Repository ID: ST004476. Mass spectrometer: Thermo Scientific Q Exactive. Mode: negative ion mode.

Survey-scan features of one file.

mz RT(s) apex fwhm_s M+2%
143.991 397 5.7e6 16 -
179.038 397 5.5e6 10 3
141.071 397 4.8e6 3 -
119.017 397 4.7e6 10 -
120.038 397 1.3e6 17 -
259.091 397 9.1e5 5 -
118.051 398 1.2e7 14 1
103.957 398 7.2e5 6 -
203.028 399 3.9e6 5 1
126.905 400 6.5e5 5 -
140.963 401 3.5e6 3 -
147.946 401 2.8e6 11 41
217.003 401 8.9e5 18 -
127.997 401 6.0e5 6 -
114.936 401 5.0e5 7 -
103.957 402 8.7e5 8 -
126.905 403 8.0e5 2 -
146.966 403 2.0e7 5 1
156.991 403 2.3e6 19 -
234.976 404 5.7e5 16 -
134.866 405 7.8e5 5 -
116.929 405 7.2e5 15 -
132.868 405 2.5e6 5 -
140.963 405 2.0e6 3 -
134.865 405 1.4e6 5 -
136.863 405 6.6e5 5 -
123.902 406 5.2e6 60 36
105.989 407 8.5e6 226 -
85.999 407 1.7e6 168 -
140.964 408 9.5e5 4 -
145.014 409 1.7e6 8 -
245.043 411 6.9e5 6 -
184.025 411 6.1e5 8 -
96.045 411 5.1e5 8 -
140.963 412 5.7e5 2 -
119.017 416 5.1e5 6 -
74.024 418 3.4e6 18 -
125.900 418 1.3e6 7 -
119.017 418 5.2e5 5 -
165.019 420 1.0e6 8 -
125.900 421 1.2e6 4 -
115.004 423 4.0e6 13 1
195.051 428 4.8e6 13 1
146.065 428 3.1e6 18 -
227.065 428 1.6e6 24 -
125.900 429 1.4e6 9 -
145.062 430 5.4e7 19 -
127.051 430 2.5e6 19 -
313.113 430 1.8e6 15 -
128.035 430 1.4e6 19 -
208.057 430 5.1e5 18 -
291.131 431 4.9e5 12 -
230.039 432 1.8e6 25 -
118.005 432 7.8e5 380 -
119.017 432 5.2e5 11 -
125.900 436 1.7e6 32 -
119.017 439 5.2e5 4 -
104.035 440 9.4e6 23 1
145.014 441 4.6e6 9 1
101.024 441 1.3e6 15 -
146.065 442 9.0e5 7 -
184.025 443 1.1e6 8 -
96.045 443 1.0e6 7 -
140.035 444 1.0e6 8 -
189.013 446 6.2e5 24 -
115.004 455 5.5e6 10 1
188.056 455 1.6e6 10 -
316.116 457 2.1e6 18 1
242.080 457 5.6e5 16 -
119.017 459 5.6e5 14 -
174.088 462 5.4e5 19 -
117.019 463 1.9e6 12 -
119.017 466 5.8e5 12 -
146.966 469 4.8e6 55 -
123.989 472 5.6e5 72 -
119.018 475 5.1e5 4 -
103.004 478 9.5e5 16 -
152.002 478 9.5e5 18 4
119.018 480 5.1e5 3 -
214.048 480 3.8e6 20 -
255.233 482 1.1e6 340 -
283.264 486 6.6e5 131 -
188.056 487 3.8e6 7 1
242.052 488 6.3e5 16 -
239.077 490 1.8e6 16 -
179.056 490 1.7e6 17 -
168.028 490 8.2e5 23 -
231.023 490 7.5e5 20 -
193.035 491 6.2e5 9 -
242.176 492 5.4e5 92 -
117.019 493 4.4e6 7 1
114.936 495 1.5e6 8 -
146.908 495 5.1e5 20 -
147.030 496 2.1e6 6 1
83.025 496 1.5e6 365 -
307.080 496 7.5e5 6 -
123.902 498 1.3e7 53 -
134.047 498 3.0e6 61 -
127.897 498 2.0e6 19 -
132.868 498 6.4e5 18 -
114.936 499 1.5e6 7 -
116.935 499 7.2e5 461 -
166.014 499 6.8e5 19 -
125.900 500 9.8e6 17 -
288.120 502 4.2e6 7 -
146.046 503 4.1e7 8 1
102.056 503 3.7e6 8 -
128.035 503 3.2e6 8 -
315.081 503 7.8e5 8 -
114.936 505 1.4e6 6 -
133.064 508 6.6e5 3 -
119.017 508 5.3e5 5 -
306.076 509 2.9e7 10 5
98.025 509 2.1e6 16 -
119.017 509 5.7e5 9 -
71.013 509 5.3e5 15 -
613.160 509 5.2e5 7 6
133.014 510 9.3e7 10 1
115.004 510 6.1e6 11 1
328.058 510 1.2e6 21 -
236.988 510 6.0e5 15 -
121.030 511 2.2e6 391 -
119.017 514 5.6e5 13 -
132.030 516 2.8e6 15 1
114.936 517 1.3e6 9 -
103.004 517 1.9e6 28 -
160.061 519 1.0e6 8 -
114.936 521 1.3e6 4 -
146.966 527 2.8e6 13 -
119.017 528 5.4e5 4 -
304.115 532 6.8e5 8 -
217.003 536 5.4e5 60 -
216.909 543 1.2e6 7 -
96.960 544 3.6e7 6 4
194.927 544 7.1e6 4 -
196.923 544 6.0e5 4 -
110.985 550 1.4e6 10 -
78.959 550 5.8e5 8 -
382.550 553 6.4e5 6 -
346.056 554 1.3e6 9 -
114.936 554 1.3e6 116 -
606.074 555 2.7e6 6 4
302.533 555 7.5e5 6 -
270.931 557 9.0e5 7 -
171.006 558 7.3e6 8 -
662.102 559 2.5e6 7 5
88.988 559 8.0e5 51 -
333.059 560 8.7e5 7 -
158.939 560 7.4e5 36 -
116.929 563 3.0e6 41 -
134.895 564 8.1e5 40 -
323.028 569 1.9e6 8 -
300.049 569 8.8e5 10 -
173.009 571 4.7e6 7 1
129.019 571 1.2e6 7 -
85.029 571 5.3e5 7 -
565.047 572 3.3e6 7 3
194.906 581 1.4e6 38 -
275.125 581 1.1e6 8 -
426.022 587 2.2e6 13 2
179.038 590 5.9e5 128 -
166.975 591 5.1e5 9 -
191.020 593 6.0e6 18 -
259.022 593 1.2e6 11 2
103.957 612 5.1e5 80 -
146.966 615 1.8e6 49 -
119.017 621 7.3e5 81 -
191.020 625 8.9e6 7 1
111.009 625 5.6e5 7 -
184.985 629 5.5e5 18 -
119.018 629 5.3e5 4 -
579.027 630 1.1e6 7 4
196.895 630 1.0e6 58 -
97.000 631 5.5e5 4 -
426.022 631 1.1e6 14 -
96.939 631 5.9e5 3 -
505.988 632 5.6e6 14 2
252.490 632 6.4e5 13 -
259.022 632 1.2e6 11 -
96.939 634 7.8e5 3 -
98.974 635 7.0e5 7 -
96.939 635 7.7e5 3 -
97.000 636 8.7e5 2 -
156.991 636 1.6e6 51 -
98.974 638 8.1e5 10 -
78.959 639 1.4e7 39 -
194.946 639 8.6e6 35 -
96.970 639 8.9e7 41 -
176.936 639 3.4e6 33 -
114.936 641 1.1e6 5 -
273.002 642 2.1e6 11 -
96.939 643 9.3e5 8 -
292.923 644 3.4e6 42 -
370.978 644 5.4e5 11 -
97.000 645 8.9e5 7 -
178.973 645 6.2e5 325 -
96.961 645 5.8e5 3 -
119.017 646 5.1e5 8 -
98.974 647 7.4e5 6 -
96.939 648 7.2e5 3 -
